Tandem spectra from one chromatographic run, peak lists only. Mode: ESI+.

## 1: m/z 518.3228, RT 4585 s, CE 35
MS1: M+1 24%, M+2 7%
strong (>30%): 500.3602 184.0470
weak (<5%): 487.3210

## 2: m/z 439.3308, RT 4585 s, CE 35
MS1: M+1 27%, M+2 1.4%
strong (>30%): 220.1811 221.1616 422.4569
medium (5-30%): 378.6575 338.7724 296.1997 413.1877 284.2363 348.9859 409.9192 382.4000
weak (<5%): 362.2078 313.0562 304.0017 283.2489 202.1368 278.1658 264.9781 257.8699 344.0557 352.1345 187.8798

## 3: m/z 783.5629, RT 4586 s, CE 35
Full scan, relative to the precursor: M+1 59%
strong (>30%): 766.3022 652.3638 610.2010 648.2901 416.2211 574.0426 367.8832 598.2397 703.4535 623.5140 592.2269
medium (5-30%): 712.8143 271.0061 524.1891 593.3407 521.4766 583.9421 695.0827 252.9120 603.3525 551.5909 493.5719

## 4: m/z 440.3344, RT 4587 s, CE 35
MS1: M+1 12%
strong (>30%): 221.1670 220.0878
medium (5-30%): 350.2164
weak (<5%): 288.0003 257.1043 380.2524 410.2210 422.3192 271.9111 298.3307 228.0602 377.1765 160.8932 359.1508 397.4637 415.1255 369.3759 347.0432 237.1798 334.1837 203.8628 206.2617

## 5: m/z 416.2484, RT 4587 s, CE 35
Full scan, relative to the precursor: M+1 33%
strong (>30%): 380.7263 398.0991
medium (5-30%): 308.9923 398.9466 327.1809 286.1798 147.1525 371.3357 356.2587 280.8896 355.4263 367.1499
weak (<5%): 133.0060 169.9652 372.2813 314.3476 360.1657 253.9535 388.3089 370.1685 342.1159 336.3103

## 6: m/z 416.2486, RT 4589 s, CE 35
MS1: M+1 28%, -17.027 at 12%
strong (>30%): 381.0173 380.3194 398.4035
medium (5-30%): 399.2619 372.1212 308.9764 333.2662 370.0346
weak (<5%): 358.3839 254.1538 148.9067 367.2900 292.9109 359.9164 181.2038 272.6959 345.1785 331.0214 311.9294 225.0618 338.7920 221.0320

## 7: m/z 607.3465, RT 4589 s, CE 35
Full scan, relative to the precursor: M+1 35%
strong (>30%): 271.1479 395.2840 475.0774 589.3260 463.4376 571.3804 339.2864 267.1689 377.2938
medium (5-30%): 269.1537 553.3168 303.2658 479.1612 285.2452 533.2774 195.1843 515.2969 321.2569 359.2295 529.3058 511.2230 177.1306

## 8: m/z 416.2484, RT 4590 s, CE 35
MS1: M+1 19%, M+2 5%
strong (>30%): 380.7584 398.2711
medium (5-30%): 399.1227 239.0586 133.9552 407.3791 356.1754 288.2938 309.1184 375.2834
weak (<5%): 342.2164 388.4450 251.2160 359.1165 253.9927 278.3492 178.1934 195.1635 232.1687 269.1675 372.0067 374.6709

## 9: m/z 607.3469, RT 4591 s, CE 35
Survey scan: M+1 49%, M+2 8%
strong (>30%): 271.1333 395.2272 589.4736 475.1379 463.3398 339.2938 267.2165 571.4010 377.2986
medium (5-30%): 269.2231 553.2536 529.3742 303.2024 479.2487 533.3928 285.1425 321.2546 588.8661 359.1964 195.2051 445.3165 561.1502

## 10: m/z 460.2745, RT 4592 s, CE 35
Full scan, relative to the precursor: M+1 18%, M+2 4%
strong (>30%): 424.8708
medium (5-30%): 424.1944 207.1001 294.8014 382.7975 250.9633
weak (<5%): 442.0877 353.0039 286.9242 382.1643 442.9007 147.0662

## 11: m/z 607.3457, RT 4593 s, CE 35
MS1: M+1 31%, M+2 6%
strong (>30%): 271.0048 395.2679 589.2818 475.1767 463.4269 571.3312 339.2724
medium (5-30%): 267.1413 377.1740 269.2510 321.2878 303.1251 553.3958 479.3971 529.3345 285.2692 195.1655 487.2746 533.3787 323.2427 445.4016 359.1506

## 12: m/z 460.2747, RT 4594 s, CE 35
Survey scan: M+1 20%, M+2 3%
strong (>30%): 424.9261
medium (5-30%): 207.0847 424.1024 382.9105 294.8070
weak (<5%): 442.0975 251.0941 146.9540 350.7171 352.8990 234.9199 190.9195

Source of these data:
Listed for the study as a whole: Petroselinum crispum, blank sample
Instrument: LTQ-FT (Thermo Fisher Scientific)
Sample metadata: tissue: shoot; cultivar: Paramount; organism: Petroselinum crispum; treatment: greenhouse grown, 34S labeled
Data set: LC-MS analysis of parsley
